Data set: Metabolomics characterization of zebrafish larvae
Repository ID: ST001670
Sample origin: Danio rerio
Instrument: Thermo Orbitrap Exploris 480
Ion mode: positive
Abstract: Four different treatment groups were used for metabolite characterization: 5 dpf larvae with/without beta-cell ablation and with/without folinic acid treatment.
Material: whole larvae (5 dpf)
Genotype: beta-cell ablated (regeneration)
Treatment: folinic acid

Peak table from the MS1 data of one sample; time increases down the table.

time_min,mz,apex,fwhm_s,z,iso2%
3.89,230.140,7.1e4,47,-,-
3.89,379.770,6.6e4,11,-,-
3.90,345.087,5.0e5,9,1,-
3.90,190.097,4.0e5,31,1,-
3.90,188.128,3.8e5,18,1,-
3.90,297.081,1.1e5,26,-,-
3.90,146.064,9.3e4,25,-,-
3.90,214.082,8.3e4,13,-,-
3.90,502.292,8.1e4,12,-,-
3.90,178.086,6.8e4,10,-,-
3.91,606.450,6.6e5,7,1,8
3.91,139.050,5.4e5,12,-,-
3.91,170.118,5.4e5,19,1,-
3.91,223.095,3.3e5,32,-,-
3.91,504.306,3.0e5,7,1,-
3.91,510.391,2.1e5,9,1,-
3.91,194.057,1.6e5,7,-,-
3.91,422.807,1.6e5,4,2,-
3.91,337.143,1.2e5,34,-,-
3.91,186.058,8.0e4,35,-,-
3.91,288.253,7.7e4,10,-,-
3.91,225.095,7.4e4,25,-,-
3.92,478.293,2.9e5,9,-,-
3.92,580.434,2.9e5,7,1,-
3.92,341.305,1.9e5,7,-,-
3.92,463.129,1.7e5,17,1,-
3.92,464.314,1.6e5,7,1,-
3.92,222.113,1.4e5,15,-,-
3.92,224.104,1.1e5,20,-,-
3.92,206.067,1.0e5,21,-,-
3.92,230.248,8.7e4,15,-,-
3.94,97.620,8.9e4,8,-,-
3.95,538.423,1.0e5,8,1,-
3.95,253.141,1.0e5,9,-,-
3.96,94.729,5.8e5,21,-,-
3.96,94.841,3.0e5,17,-,-
3.96,267.157,2.6e5,12,-,-
3.96,826.595,1.9e5,24,1,-
3.96,221.092,1.7e5,12,-,-
3.96,94.727,1.3e5,18,-,-
3.96,313.274,1.1e5,8,-,-
3.96,479.297,6.9e4,8,-,-
3.96,280.152,6.7e4,8,-,-
3.97,165.064,3.1e5,21,-,-
3.97,476.275,1.4e5,6,1,-
3.97,316.065,1.2e5,16,-,-
3.97,436.282,9.0e4,7,-,-
3.98,358.113,1.7e5,33,1,-
3.98,311.110,1.2e5,30,-,-
3.98,97.620,1.1e5,3,-,-
3.98,314.119,9.1e4,21,-,-
3.99,252.073,5.5e5,32,1,-
3.99,812.520,4.0e5,69,-,-
3.99,275.142,3.1e5,18,1,-
3.99,202.180,1.6e5,36,-,-
3.99,222.110,1.4e5,13,-,-
3.99,468.343,1.3e5,8,1,-
3.99,875.540,9.9e4,14,-,-
3.99,151.061,9.8e4,17,-,-
3.99,90.057,7.3e4,24,-,-
4.00,244.081,4.4e5,12,-,-
4.00,852.597,3.9e5,14,-,-
4.00,82.052,3.7e5,3,-,-
4.00,606.370,1.5e5,44,1,-
4.00,736.528,1.3e5,23,1,-
4.00,260.054,9.6e4,12,-,-
4.00,97.731,7.3e4,4,-,-
4.00,454.326,6.6e4,7,-,-
4.02,168.065,5.9e5,16,-,-
4.02,124.087,4.2e5,3,-,-
4.02,98.071,4.2e5,5,-,-
4.02,234.062,2.9e5,35,-,-
4.02,101.071,2.4e5,3,-,-
4.02,233.149,1.2e5,16,-,-
4.02,145.097,1.0e5,6,-,-
4.03,580.361,2.0e5,10,1,-
4.05,111.055,5.4e5,12,-,-
4.05,440.314,1.3e5,8,-,-
4.05,165.051,6.9e4,27,-,-
4.06,874.536,1.6e5,18,-,-
4.07,150.055,2.3e5,16,-,-
4.07,197.096,1.0e5,21,-,-
4.08,97.731,1.1e5,4,-,-
4.08,169.069,6.8e4,16,-,-
4.09,82.053,4.0e5,29,-,-
4.09,98.071,1.9e5,3,-,-
4.11,169.043,4.9e5,21,-,-
4.11,420.405,1.8e5,26,-,-
4.11,87.625,1.0e5,4,-,-
4.12,512.371,4.7e5,8,1,6
4.12,302.086,1.0e5,14,-,-
4.13,194.097,1.5e5,30,-,-
4.13,281.107,1.3e5,21,-,-
4.13,92.948,1.1e5,8,-,-
4.13,243.134,1.0e5,9,-,-
4.14,111.055,7.0e5,5,-,-
4.14,786.507,2.0e5,23,1,-
4.14,453.344,2.0e5,34,-,-
4.14,407.118,1.2e5,25,-,-
4.14,726.507,8.7e4,31,-,-
4.15,92.062,7.7e4,12,-,-
4.16,784.549,1.5e5,27,1,-
4.16,89.396,8.3e4,8,-,-
4.17,752.522,5.5e5,25,1,-
4.17,403.378,1.6e5,29,1,-
4.21,93.059,7.1e4,10,-,-
4.22,694.422,6.7e4,35,-,-
4.23,261.127,1.6e5,50,-,-
4.23,858.504,9.7e4,16,1,-
4.24,866.570,3.2e5,28,1,22
4.25,702.214,3.9e5,27,1,49
4.25,424.145,9.3e4,17,-,-
4.25,824.523,7.7e4,20,-,-
4.25,97.843,7.5e4,12,-,-
4.25,566.499,7.3e4,22,-,-
4.25,86.505,6.8e4,9,-,-
4.29,97.620,6.4e5,28,-,-
4.29,97.731,3.7e5,25,-,-
4.29,92.948,2.3e5,13,-,-
4.29,97.618,1.4e5,25,-,-
4.29,93.059,1.1e5,5,-,-
4.29,663.454,1.0e5,52,-,-
4.29,705.213,9.1e4,25,-,-
4.29,387.112,7.1e4,30,-,-
4.29,879.686,6.9e4,11,-,-
4.30,94.953,6.6e4,14,-,-
4.31,87.625,7.0e4,6,-,-
4.33,89.396,1.6e5,10,-,-
4.35,225.049,7.9e4,48,-,-
4.35,83.060,7.3e4,74,-,-
4.36,258.060,4.1e5,26,-,-
4.37,675.544,3.9e5,29,1,-
4.37,769.557,1.1e5,16,-,-
4.37,89.507,8.5e4,9,-,-
4.38,224.057,1.9e5,57,-,-
4.38,93.059,9.7e4,8,-,-
4.38,193.059,9.5e4,22,-,-
4.38,262.130,7.5e4,26,-,-
4.38,74.025,7.0e4,4,-,-
4.39,750.542,1.5e5,37,-,-
4.39,879.461,8.2e4,24,-,-
4.39,191.184,7.4e4,22,-,-
4.39,419.316,7.1e4,14,-,-
4.39,94.953,7.1e4,3,-,-
4.39,614.176,6.9e4,24,-,-
4.41,278.068,1.3e5,30,-,-
4.41,456.135,7.1e4,18,-,-
4.42,313.126,6.3e5,28,1,-
4.42,180.088,2.9e5,23,-,-
4.42,280.094,2.1e5,29,-,-
4.42,195.071,1.1e5,23,-,-
4.42,370.099,8.4e4,23,-,-
4.42,74.025,8.1e4,5,-,-
4.42,328.089,7.1e4,19,-,-
4.44,254.088,4.5e5,28,1,-
4.44,209.086,8.3e4,26,-,-
4.44,252.087,7.3e4,16,-,-
4.44,118.061,7.1e4,14,-,-
4.45,277.105,1.1e5,21,-,-
4.45,751.545,8.4e4,35,-,-
4.46,190.180,5.7e5,26,-,-
4.46,334.055,3.1e5,33,-,-
4.46,345.075,7.1e4,25,-,-
4.46,523.372,7.0e4,5,-,-
4.47,762.544,5.3e5,29,1,-
4.47,531.170,4.2e5,18,1,-
4.47,236.094,3.7e5,21,-,-
4.47,613.173,2.5e5,24,-,-
4.47,813.526,2.0e5,46,-,-
4.47,878.683,9.1e4,4,-,-
4.47,86.505,7.9e4,12,-,-
4.47,94.953,7.1e4,7,-,-
4.47,847.568,7.0e4,15,-,-
4.48,210.062,1.3e5,16,-,-
4.53,236.090,3.3e5,27,-,-
4.56,92.286,9.0e4,16,-,-
4.56,789.569,6.7e4,30,-,-
4.57,763.510,1.6e5,40,-,-
4.57,846.564,1.1e5,29,-,-
4.57,177.048,1.1e5,64,-,-
4.57,94.953,7.5e4,4,-,-
4.58,804.652,6.9e4,7,-,-
4.59,85.076,1.7e5,6,-,-
4.61,332.331,1.8e5,26,-,-
4.61,174.149,9.5e4,12,-,-
4.62,319.085,2.7e5,35,-,-
4.62,236.065,2.6e5,6,-,-
4.62,327.141,2.2e5,32,-,-
4.62,89.507,1.5e5,14,-,-
4.62,94.953,8.1e4,9,-,-
4.62,192.052,6.8e4,13,-,-
4.63,608.465,1.1e5,26,1,-
4.63,788.565,1.1e5,32,-,-
4.64,713.560,6.7e5,23,1,11
4.64,224.078,5.1e5,25,-,-
4.64,89.396,3.4e5,41,-,-
4.64,728.523,1.4e5,45,1,-
4.64,86.505,8.1e4,9,-,-
4.65,86.729,1.5e5,10,-,-
4.65,153.084,8.1e4,11,-,-
4.65,87.625,6.6e4,12,-,-
4.66,191.048,2.2e5,19,-,-
4.66,296.077,1.5e5,5,-,-
4.67,634.481,7.1e4,21,-,-
4.69,478.447,1.0e5,18,-,-
4.70,198.059,2.7e5,22,-,-
4.70,341.157,2.0e5,36,-,-
4.71,89.620,1.0e5,7,-,-
4.72,274.274,1.4e5,16,-,-
4.73,112.059,8.2e4,67,-,-
4.73,322.097,7.4e4,24,-,-
4.74,92.398,1.3e5,9,-,-
4.74,82.048,1.2e5,63,-,-
4.75,351.112,3.9e5,33,1,-
4.75,762.506,3.2e5,40,-,-
4.75,817.557,1.9e5,35,-,-
4.75,690.563,1.7e5,27,-,-
4.75,211.095,1.4e5,23,-,-
4.75,202.107,1.2e5,26,-,-
4.75,236.128,7.5e4,32,-,-
4.76,840.544,2.0e5,30,-,-
4.76,701.560,1.1e5,33,-,-
4.76,274.176,9.9e4,18,-,-
4.76,738.544,8.4e4,24,1,-
4.76,267.128,7.5e4,23,-,-
4.76,87.625,6.9e4,7,-,-
4.79,882.592,5.5e5,37,-,-
4.79,89.507,1.5e5,7,-,-
4.80,827.539,7.1e4,41,-,-
4.81,165.051,7.0e4,10,-,-
4.84,92.398,2.2e5,6,-,-
4.84,156.102,1.2e5,19,-,-
4.84,296.077,7.8e4,6,-,-
4.86,839.541,6.2e5,30,-,-
4.86,816.553,3.4e5,29,-,-
4.86,734.577,1.9e5,23,1,-
4.86,265.155,1.8e5,18,-,-
4.86,678.507,1.6e5,25,1,-
4.86,97.844,8.7e4,18,-,-
4.86,87.625,7.8e4,14,-,-
4.87,689.560,4.4e5,24,-,-
4.87,295.165,1.4e5,20,-,-
4.87,174.112,1.3e5,17,-,-
4.88,280.104,5.5e5,27,1,-
4.88,143.081,2.0e5,21,-,-
4.88,474.291,6.7e4,22,-,-
4.89,86.840,1.3e5,15,-,-
4.89,326.146,9.6e4,29,-,-
4.91,240.109,1.0e5,23,-,-
4.91,80.177,7.3e4,22,-,-
4.91,246.243,6.6e4,8,-,-
4.92,755.541,5.5e5,35,-,-
4.92,326.075,3.6e5,33,-,-
4.92,89.620,2.5e5,12,-,-
4.92,304.102,2.5e5,27,-,-
4.92,89.731,1.2e5,12,-,-
4.92,235.119,1.2e5,17,-,-
4.93,178.108,9.0e4,20,-,-
4.95,292.264,7.7e4,12,-,-
4.96,777.562,4.2e5,32,-,-
4.96,310.274,4.0e5,12,1,-
4.96,334.125,2.0e5,28,-,-
4.96,270.106,1.2e5,31,-,-
4.96,161.092,9.6e4,18,-,-
4.97,98.071,4.0e5,4,-,-
4.97,124.087,3.5e5,3,-,-
4.97,166.072,2.1e5,18,-,-
4.97,718.583,1.9e5,29,1,-
4.97,101.071,1.9e5,3,-,-
4.98,723.593,2.5e5,24,-,-
4.98,562.343,1.8e5,33,-,-
4.98,496.304,1.0e5,19,-,-
4.98,830.490,1.0e5,27,-,-
4.99,82.053,4.1e5,13,-,-
4.99,705.527,1.4e5,39,-,-
4.99,89.731,1.3e5,3,-,-
5.00,340.173,2.5e5,20,-,-
5.00,78.176,9.0e4,15,-,-
5.03,259.220,1.7e5,19,-,-
5.03,830.652,8.4e4,12,-,-
5.05,872.580,2.2e5,36,1,-
5.06,92.286,5.8e5,34,-,-
5.06,92.398,2.9e5,22,-,-
5.06,540.331,1.3e5,38,2,-
5.06,282.191,7.4e4,12,-,-
5.07,108.056,2.4e5,22,-,-
5.07,246.189,2.1e5,21,-,-
5.07,145.067,1.1e5,18,-,-
5.07,239.248,1.0e5,16,-,-
5.08,78.176,1.3e5,5,-,-
5.09,704.523,3.2e5,37,-,-
5.09,562.845,1.1e5,20,-,-
5.09,830.673,9.2e4,31,-,-
5.11,92.284,1.2e5,31,-,-
5.11,812.581,9.4e4,31,-,-
5.12,299.096,8.2e4,26,-,-
5.14,830.531,2.8e5,32,-,-
5.15,145.060,2.8e5,18,-,-
5.15,584.357,2.0e5,33,-,-
5.15,282.102,1.9e5,13,-,-
5.17,300.290,3.1e5,18,-,-
5.17,146.043,9.5e4,5,-,-
5.17,168.088,7.0e4,20,-,-
5.19,272.101,1.2e5,14,-,-
5.21,584.859,1.3e5,18,-,-
5.22,606.370,2.2e5,26,2,-
5.22,282.279,1.8e5,16,1,-
5.22,319.245,8.2e4,24,-,-
5.22,291.107,7.1e4,14,-,-
5.23,145.053,5.8e5,19,1,-
5.24,282.089,5.8e5,16,-,-
5.24,85.076,3.4e5,4,-,-
5.24,628.383,1.8e5,35,2,-
5.24,175.002,1.8e5,15,-,-
5.24,137.039,1.5e5,15,-,-
5.24,146.043,1.4e5,10,-,-
5.24,888.623,9.3e4,27,-,-
5.24,676.499,7.7e4,15,-,-
5.25,168.033,3.5e5,16,-,-
5.26,281.086,8.1e4,15,-,-
5.26,607.372,7.1e4,7,-,-
5.28,291.094,1.1e5,14,-,-
5.28,864.554,9.0e4,13,1,-
5.29,195.099,8.0e4,18,-,-
5.29,88.062,7.3e4,7,-,-
5.30,319.084,1.4e5,15,-,-
5.30,742.539,1.3e5,42,-,-
5.30,78.287,1.2e5,12,-,-
5.30,727.575,1.2e5,25,1,-
5.30,182.048,1.0e5,12,-,-
5.30,89.396,7.2e4,14,-,-
5.31,138.043,3.8e5,19,-,-
5.31,182.104,1.6e5,20,-,-
5.31,806.669,1.2e5,12,-,-
5.31,815.541,8.7e4,10,-,-
5.31,89.842,6.6e4,19,-,-
5.32,144.050,7.8e4,15,-,-
5.33,316.223,1.4e5,18,-,-
5.33,146.058,9.2e4,7,-,-
5.33,146.045,8.9e4,9,-,-
5.33,432.137,7.5e4,14,-,-
5.34,334.055,1.7e5,17,-,-
5.34,146.057,8.3e4,6,-,-
5.35,202.144,3.0e5,31,-,-
5.35,144.044,1.6e5,19,-,-
5.35,743.541,7.6e4,36,-,-
5.37,764.560,6.3e5,46,1,-
5.37,78.176,3.4e5,22,-,-
5.37,858.596,2.3e5,50,-,-
5.37,650.396,2.0e5,22,2,-
5.37,304.300,1.6e5,15,1,-
5.37,716.936,1.0e5,7,-,-
5.37,88.062,9.0e4,5,-,-
5.37,752.558,8.1e4,24,-,-
5.37,591.190,8.0e4,9,-,-
5.37,780.675,6.7e4,6,-,-
5.38,263.142,2.9e5,16,-,-
5.38,78.287,1.4e5,15,-,-
5.38,814.537,1.3e5,48,-,-
5.41,204.093,7.7e4,62,-,-
5.42,694.422,1.1e5,24,-,-
5.42,327.141,6.8e4,10,-,-
5.43,237.075,4.0e5,26,-,-
5.43,187.126,1.4e5,161,-,-
5.43,555.167,1.1e5,19,-,-
5.43,372.116,9.3e4,11,-,-
5.43,750.504,6.8e4,29,-,-
5.45,731.542,5.8e5,33,-,-
5.45,802.535,2.6e5,57,1,-
5.45,236.062,1.9e5,22,-,-
5.45,716.523,1.5e5,24,-,-
5.45,198.155,1.3e5,18,-,-
5.45,89.842,8.8e4,11,-,-
5.45,725.557,8.1e4,29,-,-
5.45,374.132,8.0e4,10,-,-
5.45,84.062,7.3e4,16,-,-
5.45,693.528,7.0e4,7,-,-
5.45,88.062,6.9e4,5,-,-
5.46,672.409,1.4e5,31,2,-
5.46,236.090,1.3e5,9,-,-
5.46,193.060,6.6e4,25,-,-
5.47,716.435,1.1e5,7,-,-
5.48,780.433,7.3e4,15,-,-
5.50,260.161,9.9e4,11,-,-
5.51,178.072,7.5e4,13,-,-
5.52,238.114,3.0e5,21,-,-
5.52,238.068,1.5e5,5,-,-
5.52,277.103,1.0e5,26,-,-
5.52,218.067,8.6e4,27,-,-
5.52,717.527,7.6e4,31,-,-
5.52,195.075,6.7e4,26,-,-
5.54,261.079,2.9e5,28,-,-
5.54,497.162,1.9e5,22,1,-
5.55,268.104,3.6e5,30,-,-
5.55,288.142,1.4e5,25,-,-
5.55,257.113,1.2e5,26,-,-
5.55,735.602,8.6e4,13,-,-
5.55,772.528,6.8e4,18,-,-
5.55,618.458,6.8e4,12,-,-
5.56,857.589,5.4e5,41,-,-
